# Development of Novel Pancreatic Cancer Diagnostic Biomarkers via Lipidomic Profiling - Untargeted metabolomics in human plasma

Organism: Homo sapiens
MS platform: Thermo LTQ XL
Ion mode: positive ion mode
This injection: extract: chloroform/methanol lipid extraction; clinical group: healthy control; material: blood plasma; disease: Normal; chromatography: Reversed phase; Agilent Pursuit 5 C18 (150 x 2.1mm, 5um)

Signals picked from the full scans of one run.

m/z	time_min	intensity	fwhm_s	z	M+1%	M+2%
195.035	0.11	3.6e5	16	-	-	-
177.006	0.15	3.9e5	10	-	-	-
152.946	0.15	3.3e5	6	-	-	-
191.021	0.23	3.7e5	17	-	-	-
121.121	0.38	4.2e7	23	-	-	-
177.006	0.43	3.3e5	15	-	-	-
121.121	0.47	3.5e7	4	-	-	-
177.006	0.63	3.9e5	4	-	-	-
191.022	0.67	3.8e5	7	-	-	-
121.121	0.70	4.1e7	4	-	-	-
195.035	0.70	4.6e5	19	-	-	-
121.121	0.77	3.8e7	2	-	-	-
115.230	1.01	5.7e5	3	-	-	-
62.067	1.02	6.0e5	54	-	-	-
121.121	1.04	4.7e7	19	-	-	-
103.111	1.04	2.2e7	7	-	-	-
138.906	1.07	1.2e6	3	-	-	-
80.947	1.09	1.7e6	5	-	-	-
147.076	1.09	1.0e6	2	-	-	-
96.921	1.09	8.9e5	3	-	-	-
203.051	1.10	8.5e6	11	-	-	-
162.111	1.10	1.7e6	3	-	-	-
114.065	1.10	1.7e6	13	-	-	-
118.085	1.11	3.6e6	15	-	-	-
116.070	1.11	1.6e6	11	-	-	-
281.171	1.15	2.2e6	18	-	-	-
216.921	1.15	1.1e6	3	-	-	-
140.067	1.15	2.1e6	8	-	-	-
136.047	1.15	1.3e6	9	-	-	-
83.046	1.16	9.8e6	13	-	-	-
90.976	1.20	4.2e6	12	-	-	-
156.041	1.20	1.1e6	5	-	-	-
219.025	1.21	2.8e6	12	-	-	-
226.950	1.21	2.7e6	9	-	-	-
106.950	1.21	1.3e6	10	-	-	-
174.937	1.21	9.4e5	5	-	-	-
158.963	1.22	3.1e6	11	-	-	-
242.924	1.22	1.4e6	7	-	-	-
115.036	1.22	1.2e6	13	-	-	-
157.083	1.27	2.3e6	16	-	-	-
132.101	1.31	7.2e6	17	-	-	-
166.085	1.31	2.7e6	16	-	-	-
205.096	1.31	1.1e6	5	-	-	-
245.135	1.35	1.6e6	3	-	-	-
414.213	1.39	9.3e5	7	-	-	-
205.074	1.42	1.8e6	79	-	-	-
145.016	1.42	1.5e6	17	-	-	-
229.140	1.49	6.1e6	6	-	-	-
207.158	1.49	6.0e6	5	-	-	-
224.184	1.49	2.4e6	5	-	-	-
104.114	1.50	1.4e6	158	-	-	-
359.202	1.51	2.2e6	5	-	-	-
391.228	1.52	1.8e6	5	-	-	-
83.046	1.57	6.7e5	8	-	-	-
121.121	1.58	3.9e7	43	-	-	-
405.244	1.64	9.8e5	4	-	-	-
373.218	1.65	7.7e5	3	-	-	-
61.064	1.70	1.1e7	149	-	-	-
79.075	1.70	4.3e6	163	-	-	-
398.239	1.70	7.4e6	27	1	23	-
376.257	1.71	3.2e7	9	1	22	2
393.284	1.74	2.2e7	16	1	21	-
421.315	1.79	5.9e5	7	-	-	-
419.259	1.81	7.2e5	4	-	-	-
314.231	1.86	5.4e5	4	-	-	-
286.142	1.95	2.1e6	8	-	-	-
185.116	2.06	4.4e5	25	-	-	-
316.247	2.11	9.4e5	9	-	-	-
121.121	2.12	3.9e7	7	1	8	-
103.111	2.12	1.9e7	56	-	-	-
83.046	2.12	6.9e5	66	-	-	-
392.252	2.16	6.3e5	6	-	-	-
189.096	2.23	3.3e5	7	-	-	-
121.121	2.28	4.0e7	18	-	-	-
62.067	2.28	5.7e5	55	-	-	-
135.101	2.32	1.5e6	140	-	-	-
260.230	2.32	9.2e5	6	-	-	-
195.035	2.33	5.0e5	29	-	-	-
244.226	2.37	4.9e5	9	-	-	-
157.083	2.38	7.1e5	60	-	-	-
249.181	2.41	5.0e5	8	-	-	-
121.121	2.47	4.0e7	12	-	-	-
103.111	2.47	2.0e7	103	-	-	-
199.168	2.47	6.0e5	47	-	-	-
149.116	2.47	5.4e5	49	-	-	-
219.194	2.54	4.2e5	4	-	-	-
245.173	2.56	4.5e5	4	-	-	-
235.168	2.66	3.9e5	3	-	-	-
121.121	2.70	3.7e7	77	-	-	-
274.273	2.70	6.5e5	8	-	-	-
313.142	2.88	1.3e6	5	-	-	-
259.189	2.89	1.8e7	6	1	15	-
276.215	2.89	2.0e6	5	-	-	-
281.171	2.89	6.7e6	6	-	-	-
288.288	2.89	5.7e6	10	1	18	-
185.116	2.89	1.5e6	7	-	-	-
149.022	2.93	1.1e6	4	-	-	-
279.158	2.94	6.4e6	8	1	16	-
301.140	2.94	3.0e6	7	-	-	-
205.084	2.94	2.0e6	7	-	-	-
